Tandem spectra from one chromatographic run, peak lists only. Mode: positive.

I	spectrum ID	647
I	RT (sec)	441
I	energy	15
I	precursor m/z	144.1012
mz,INTENSITY
144.1013,100
132.0806,89
110.0964,52
128.0631,41

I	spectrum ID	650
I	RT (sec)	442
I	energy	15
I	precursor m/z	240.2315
mz,INTENSITY
240.2311,100
161.0725,53
185.8543,53
207.1712,48
157.0666,42
130.0329,40
168.0799,40
153.1481,38
161.9248,36
166.0703,36
136.9685,33
174.0859,32
149.1967,31
195.2254,29
228.7567,29
171.1214,28
194.0777,25
208.8085,25
229.9878,25
117.0696,24
109.0760,22
128.8977,22
190.0621,22
199.1446,22
218.1690,22
109.1021,21
151.1315,21
229.9714,21

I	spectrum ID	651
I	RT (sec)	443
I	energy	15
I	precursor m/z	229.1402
mz,INTENSITY
229.1395,100
101.9667,69
132.0141,62
145.0966,54
172.0475,48
167.0339,42
130.8862,38
188.1194,38
149.9084,30
159.0689,30

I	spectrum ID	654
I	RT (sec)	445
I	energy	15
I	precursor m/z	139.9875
mz,INTENSITY
115.0545,100

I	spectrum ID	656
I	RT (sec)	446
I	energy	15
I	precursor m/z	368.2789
mz,INTENSITY
340.3403,100
184.1223,90
136.8723,86
302.0755,86
135.1391,60
307.1377,60
296.2752,58
194.9465,54
290.8093,51
192.9712,50
304.1512,50
276.7418,47
169.0925,44
302.8752,43
314.9692,43
328.1954,43
260.7887,42
281.2001,42
281.7344,40
228.9559,39
271.8806,39
337.1153,39
356.1545,39
149.1072,39
107.0854,37
287.1443,37
336.3765,37
158.9492,36

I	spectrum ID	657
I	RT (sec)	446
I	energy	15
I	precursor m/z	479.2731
mz,INTENSITY
305.1527,100
441.1848,96
162.0532,94
123.0560,62
452.2566,60
347.2461,56
385.2959,56
462.2261,56
358.2776,54
352.8441,52
408.1309,52
340.2607,51
217.1595,49
347.2228,45
330.2015,41
348.2304,41
146.0592,39
290.0597,36
429.9920,35
330.2103,35
104.0513,34
106.0272,32
466.4709,32
157.0874,30
459.7529,30
137.0725,29
369.1959,29
265.9367,27

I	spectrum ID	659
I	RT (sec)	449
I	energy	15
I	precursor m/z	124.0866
mz,INTENSITY
107.3842,100

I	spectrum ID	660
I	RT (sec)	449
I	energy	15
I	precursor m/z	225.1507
mz,INTENSITY
225.1498,100
195.0992,60
149.0999,44
168.0790,44
182.1181,37
127.0761,34
147.1151,32
168.0918,31
111.0822,30
177.0906,27
137.0990,27
100.9559,24
123.0807,24
141.0855,24
164.1179,23
211.0676,23
105.0690,22
211.1474,20
151.1115,17
149.0945,15
197.0931,15

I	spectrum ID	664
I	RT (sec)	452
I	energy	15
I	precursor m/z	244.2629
mz,INTENSITY
171.9240,100
226.0804,88
139.0095,88
100.9585,76
130.9111,76
170.0623,70
226.1199,67
132.9978,59
148.0490,59
203.0671,53
173.0711,49
190.9927,44
196.8074,44

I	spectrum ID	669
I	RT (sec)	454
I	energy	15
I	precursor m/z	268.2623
mz,INTENSITY
133.9025,100
167.9197,91
195.9335,91
222.9237,85
239.0479,71
117.0578,68
180.0665,68
121.9164,58
165.0556,56
173.1314,50
189.9389,47
161.9013,44
156.8909,41
212.9595,41

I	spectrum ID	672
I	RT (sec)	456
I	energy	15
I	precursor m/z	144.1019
mz,INTENSITY
122.1505,100

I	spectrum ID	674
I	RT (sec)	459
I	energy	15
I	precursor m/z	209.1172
mz,INTENSITY
153.0534,100
209.1153,70
139.0366,67
166.8388,43
153.0400,40
135.0464,38
173.9119,35
120.8580,32
104.9903,28
135.0420,28
121.0316,26
100.0710,25
114.0294,23
165.8396,21
179.1499,20
205.8300,20
136.0478,19
152.0629,18
118.9597,18
196.7668,17
153.0588,16
172.8356,16
189.9293,16
155.0604,15
110.8750,14
120.9472,14
122.0028,14
192.9153,14

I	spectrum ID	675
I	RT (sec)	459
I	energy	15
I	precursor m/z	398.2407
mz,INTENSITY
398.2404,100

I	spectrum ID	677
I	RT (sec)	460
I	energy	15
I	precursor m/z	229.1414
mz,INTENSITY
229.1413,100
140.0419,53
148.0073,34
133.0756,32
198.0289,30
163.0165,28
140.0367,28
145.9934,27
187.0459,26
196.9937,21
106.9900,20
182.0624,19
213.0570,19
133.0692,19
186.1031,17
192.0310,16

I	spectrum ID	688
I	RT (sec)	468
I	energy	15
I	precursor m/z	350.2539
mz,INTENSITY
165.0562,100
260.0226,90
123.0453,77
177.1339,77
144.9257,65
116.9671,63
324.7094,57
198.1539,53
173.9682,50
227.8519,50
250.1477,50
294.8625,50

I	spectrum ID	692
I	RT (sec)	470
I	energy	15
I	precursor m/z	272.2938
mz,INTENSITY
156.1360,100
196.1068,100
219.1708,100
236.2785,98
119.9287,84
262.8539,78
193.8101,73
222.7606,71
255.0955,71
181.8219,69
215.2122,67
228.1241,67
146.9242,64
226.9953,64
207.1675,60
239.0802,60
191.9978,58
145.8248,56
110.9740,55
226.0739,53
145.8837,49
173.8684,49
242.7256,49
272.2975,47
206.7676,44
239.2303,44
239.8306,44
203.2385,44

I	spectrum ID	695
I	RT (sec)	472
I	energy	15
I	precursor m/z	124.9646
mz,INTENSITY
122.0634,100

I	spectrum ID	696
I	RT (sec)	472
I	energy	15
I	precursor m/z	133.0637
mz,INTENSITY
100.0409,100

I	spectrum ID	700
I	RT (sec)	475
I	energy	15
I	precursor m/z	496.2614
mz,INTENSITY
496.2648,100
457.3293,91
339.1568,78
428.0429,78
104.9224,72
278.2198,72
372.2933,72
457.3172,72
260.0972,68
314.6797,68
460.7986,68
211.0715,65
200.0229,62
490.0836,62
360.1894,59
199.0189,55
361.2064,49
369.1849,49
371.2773,49
459.1391,49
474.1891,49
480.2437,49
309.7054,46
425.1228,46

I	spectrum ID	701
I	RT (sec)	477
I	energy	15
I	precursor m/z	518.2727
mz,INTENSITY
255.8652,100
229.1522,73
287.7714,66
391.1696,59
185.1494,57
488.8755,50
290.3048,43
263.0382,41
389.8071,41
140.9982,40
343.2261,39
387.8730,36
132.1358,34
341.2142,34
339.1508,32

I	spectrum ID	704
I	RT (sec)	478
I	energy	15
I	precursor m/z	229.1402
mz,INTENSITY
229.1388,100
119.0871,25
178.0984,22
177.2133,20
172.0528,17
221.9648,16
222.8138,16
154.0799,15
142.8474,13
219.2485,13
214.9099,12
148.0281,11
218.1604,11
164.1970,11
106.9832,10
124.0312,10
135.0418,9
136.8394,9
147.1614,9
179.2304,9
156.9088,9
181.8495,9
191.1045,9
189.1288,8

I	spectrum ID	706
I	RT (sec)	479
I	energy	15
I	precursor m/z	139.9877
mz,INTENSITY
114.9314,100

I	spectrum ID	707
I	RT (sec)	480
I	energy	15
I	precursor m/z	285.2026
mz,INTENSITY
135.1165,100
247.1353,97
119.0889,90
106.0836,74
270.2405,54
233.8161,51
241.2315,49
134.0731,46
229.1349,44
279.1262,44
196.8861,43
210.9227,38

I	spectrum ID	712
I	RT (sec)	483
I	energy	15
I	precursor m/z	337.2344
mz,INTENSITY
299.1571,100
337.2383,95
194.1631,66
237.1053,55
249.8793,52
137.8960,50
251.8115,45
276.1373,45
307.1624,45
335.0779,32

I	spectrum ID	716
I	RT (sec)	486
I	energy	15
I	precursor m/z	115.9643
mz,INTENSITY
112.9235,100
111.0571,90
106.0163,83
103.0532,40

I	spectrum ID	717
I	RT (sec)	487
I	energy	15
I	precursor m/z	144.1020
mz,INTENSITY
121.6914,100
144.1039,100
115.0539,93
105.6412,78
119.0711,70

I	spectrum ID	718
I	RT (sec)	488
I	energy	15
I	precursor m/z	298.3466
mz,INTENSITY
199.0764,100
169.0850,73
207.9551,73
184.8892,63
298.3431,53
167.0888,39
268.1031,37
133.0756,35
125.0284,33
158.8653,33
174.8616,31
155.8676,29
195.0304,29
184.1118,27

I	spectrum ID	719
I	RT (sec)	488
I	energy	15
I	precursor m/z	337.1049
mz,INTENSITY
299.1600,100
141.0685,73
166.9986,65
278.7345,55
277.9835,50
285.1298,48
265.1044,45
185.8878,38
222.2638,35

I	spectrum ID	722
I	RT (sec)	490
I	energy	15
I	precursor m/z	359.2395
mz,INTENSITY
359.2398,100
147.8392,3
194.1147,2
166.0736,2
247.9078,2
237.2942,2
353.3086,2
277.1103,2
297.0021,2
300.9198,1
282.9649,1
163.1236,1
292.1035,1
206.0401,1
340.1091,1
315.8247,1
121.0902,1
208.7594,1
216.0662,1
282.1873,1
298.0791,1
331.2348,1
103.9723,1
167.9084,1
206.8214,1
306.3629,1
342.3728,1
239.1612,1

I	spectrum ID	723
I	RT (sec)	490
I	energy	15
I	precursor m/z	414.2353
mz,INTENSITY
414.2352,100
295.2609,50
296.2290,31
396.2090,31
163.0287,30
280.2087,30
373.1607,27
340.8539,25
251.9219,22
290.0192,22
397.2267,22
135.0467,21
240.9201,21
120.9340,20
308.9827,20
189.9803,19
358.7181,19
357.9840,19
396.2288,19
158.9639,18
270.0800,18
189.1035,17
234.0062,17
137.9758,16
184.8899,16
272.8918,15
202.1361,14
254.8318,14

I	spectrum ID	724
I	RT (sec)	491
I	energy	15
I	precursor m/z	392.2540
mz,INTENSITY
294.1465,100
174.8787,84
302.1518,81
328.8091,78
157.8988,78
203.9373,62
211.8490,62
141.0694,53
182.8962,50
224.1412,44

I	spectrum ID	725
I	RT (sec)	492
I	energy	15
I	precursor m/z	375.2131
mz,INTENSITY
174.1011,100
209.0576,95
373.2051,78
159.0820,71
247.2480,68
239.2374,61
321.1619,61
273.2268,44
175.0042,41
195.0709,41
291.0153,41
318.0069,34

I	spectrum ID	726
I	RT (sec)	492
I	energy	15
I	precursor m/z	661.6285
mz,INTENSITY
661.6312,100
269.8020,55
481.1122,54
361.1227,49
626.0328,47
421.0964,45
546.0226,45
626.7634,40
406.7547,39
244.8402,31
575.1336,31
322.3889,26
618.6699,26
527.2634,25
598.1150,24
170.8959,23
314.0545,23
538.7636,23
558.7490,23
629.0213,23
419.9773,22
449.0472,22
601.1956,22
250.9501,18
258.9940,18
243.1725,17
430.4777,17
438.7418,17

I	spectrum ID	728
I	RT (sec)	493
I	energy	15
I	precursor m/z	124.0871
mz,INTENSITY
122.1230,100
104.0632,80
109.0851,68
122.0165,59
108.1163,34
118.8364,32

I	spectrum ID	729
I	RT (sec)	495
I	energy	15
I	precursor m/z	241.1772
mz,INTENSITY
163.0983,100
210.0796,98
160.0739,91
116.9528,79
139.9559,60
226.1231,57
226.2150,55
144.0797,45
105.0663,36
135.1192,33

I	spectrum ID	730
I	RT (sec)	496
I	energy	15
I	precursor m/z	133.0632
mz,INTENSITY
133.0654,100
100.9533,38
107.0606,32

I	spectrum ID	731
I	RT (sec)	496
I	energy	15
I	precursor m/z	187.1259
mz,INTENSITY
119.0854,100

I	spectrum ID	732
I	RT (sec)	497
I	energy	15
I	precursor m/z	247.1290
mz,INTENSITY
190.0828,100
190.1085,100
133.0981,79
128.0635,52
194.0246,37

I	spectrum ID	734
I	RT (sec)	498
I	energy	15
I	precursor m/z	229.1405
mz,INTENSITY
229.1374,100
173.0050,65
229.1432,49
218.9921,41
119.9409,38
191.9192,33
206.0524,32
169.8060,30
204.8275,30
165.0781,29
141.0637,26
103.0547,24
157.9431,24
175.8068,23
190.1973,23
129.0100,22
157.0644,22
159.0806,22
167.9509,22
224.2155,22
168.1158,21
112.9419,21
200.2033,20
206.1543,19
152.8400,17
181.9712,17
102.9578,16
117.0609,16

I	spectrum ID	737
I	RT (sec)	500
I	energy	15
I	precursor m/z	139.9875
mz,INTENSITY
107.5303,100
134.5633,100

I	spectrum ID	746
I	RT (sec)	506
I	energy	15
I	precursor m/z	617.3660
mz,INTENSITY
617.3641,100
355.0551,7
553.2928,6
351.3294,5
259.9840,5
509.2805,4
258.8160,4
461.1623,4
570.3586,4
493.4001,4
360.3845,3
480.5885,3
564.0353,3
402.4320,3
392.0527,3
448.9747,3
346.2729,3
121.0877,3
583.2574,3
353.2467,3
394.1667,3
407.2607,3
102.8780,3
262.9706,3
341.3117,3
349.3634,3
381.7650,3
350.0412,3

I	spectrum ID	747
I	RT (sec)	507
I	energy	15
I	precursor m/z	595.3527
mz,INTENSITY
595.3530,100
551.9909,5
523.2695,4
545.0807,4
572.6339,4
570.8878,3
334.7761,3
467.9583,3
275.8192,3
262.2449,3
351.2404,3
541.4818,3
475.2701,3
419.2774,3
331.1048,2
462.5453,2
230.0650,2
393.2367,2
421.4155,2
535.4237,2
286.3459,2
435.2153,2
435.2469,2
581.6892,2
337.6508,2
365.1297,2
509.2625,2
541.7182,2

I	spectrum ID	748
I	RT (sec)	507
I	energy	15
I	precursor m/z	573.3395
mz,INTENSITY
573.3391,100
280.8143,5
530.2680,3
408.1523,3
241.8723,2
331.1628,2
413.4259,2
537.8644,2
379.9145,2
422.4481,2
565.3130,2
311.0817,2
530.2871,2
259.1194,1
306.3090,1
224.0313,1
560.3151,1
412.4194,1
525.6039,1
259.1672,1
271.2743,1
458.0717,1
531.4160,1
453.3347,1
551.0469,1
207.0764,1
559.5527,1
140.0681,1

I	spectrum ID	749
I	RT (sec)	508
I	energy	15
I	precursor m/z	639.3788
mz,INTENSITY
639.3708,100
533.3920,20
625.4255,17
374.8914,16
566.2383,16
595.3327,16
330.7693,15
579.2672,15
478.3490,14
552.2988,14
434.6613,13
515.1281,13
574.9357,13
456.9131,12
471.9699,12
506.8486,12
537.8389,12
442.8029,12
524.6401,12
502.6828,11
141.0523,10
302.8375,10
333.0631,10
559.5668,10
592.6431,10
106.0420,10
523.2781,10
587.5548,10

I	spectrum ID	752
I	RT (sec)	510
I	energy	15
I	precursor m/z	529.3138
mz,INTENSITY
529.3144,100
342.4038,8
342.8613,6
447.5361,5
271.7181,5
343.2032,5
300.1057,5
490.5422,4
185.7834,4
125.0794,4
231.7404,4
414.9573,4
488.2870,4
403.3640,4
259.1793,4
497.8068,3
362.9094,3
218.9595,3
385.7344,3
406.3466,3
412.3721,3
419.0754,3
292.1593,3
501.4965,3
192.1077,3
375.8282,3
410.2877,3
428.0150,3

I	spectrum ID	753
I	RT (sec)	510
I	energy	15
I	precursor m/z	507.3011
mz,INTENSITY
507.3031,100
464.7543,7
477.2220,6
298.9384,5
421.0029,5
421.2182,5
208.9102,4
152.9885,3
469.0829,3
175.9785,3
273.1553,3
489.9888,3
171.0843,3
253.9518,3
314.2160,3
380.1843,3
370.3139,3
335.2025,3
344.9816,3
394.4748,3
305.8864,3
432.0633,3
175.2123,3
327.7753,3
384.8073,2
391.1911,2
498.7787,2
345.3707,2

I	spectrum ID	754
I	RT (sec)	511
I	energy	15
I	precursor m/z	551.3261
mz,INTENSITY
551.3276,100
547.5366,57
423.1893,53
424.3017,53
531.7185,49
532.3075,47
419.2410,39
464.2483,39
493.6505,34
401.7138,32
435.2273,31
338.8065,30
372.2887,30
386.0824,30
539.8860,29
472.4308,26
435.2176,24
360.4079,24
469.1302,24
227.1152,21
513.2366,21
525.9540,21
449.2516,20
449.3868,20
494.2354,20
161.1684,18
256.0406,18
443.1822,18

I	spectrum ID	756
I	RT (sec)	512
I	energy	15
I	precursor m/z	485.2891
mz,INTENSITY
485.2849,100
101.9129,16
283.2528,13
384.8073,13
287.1519,13
199.0941,11
289.1224,11
400.8143,11
206.9286,9
331.1747,8
359.2069,8
407.1996,7
184.8851,7
408.6733,7
478.5209,7
149.1353,7
399.8385,6
228.0735,5
104.9577,5
368.7994,5

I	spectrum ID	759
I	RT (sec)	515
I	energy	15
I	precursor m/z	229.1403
mz,INTENSITY
229.1384,100
182.0636,37
101.9639,33
105.0431,33
117.0729,31
203.0391,31
181.0641,26
197.0425,25
201.0406,25
223.2534,24
120.0844,21
128.0623,19
166.8584,19

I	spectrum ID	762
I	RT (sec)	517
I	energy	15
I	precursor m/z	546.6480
mz,INTENSITY
419.4456,100
411.0710,98
529.3071,79
514.6811,75
331.1722,68
546.6433,59
401.1626,54
252.9914,52
488.2801,50
538.2139,50
169.0861,48
315.1656,39
493.8009,38
521.2986,38
232.7772,34
303.1414,34
370.3154,34
469.0934,34
243.1265,32
244.8882,30
200.0976,30
184.8848,27
216.9225,27
275.8633,27
500.5348,27
544.5967,27
269.1397,25
370.1520,25

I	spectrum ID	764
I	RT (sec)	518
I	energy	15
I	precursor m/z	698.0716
mz,INTENSITY
698.0717,100
397.7718,5
648.0511,5
434.0265,4
640.6766,4
646.8828,4
378.0128,3
681.2719,3
442.8623,3
692.5809,3
666.9093,3
310.8583,3
391.8332,3
613.1348,3
617.0352,3
674.3852,3
493.2597,2
137.0722,2
632.5450,2
681.7586,2
201.8450,2
138.9894,2
505.3126,2
680.5497,2
645.0305,2
655.6006,2
616.1167,2
167.9910,2

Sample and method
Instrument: Waters SYNAPT G2-S
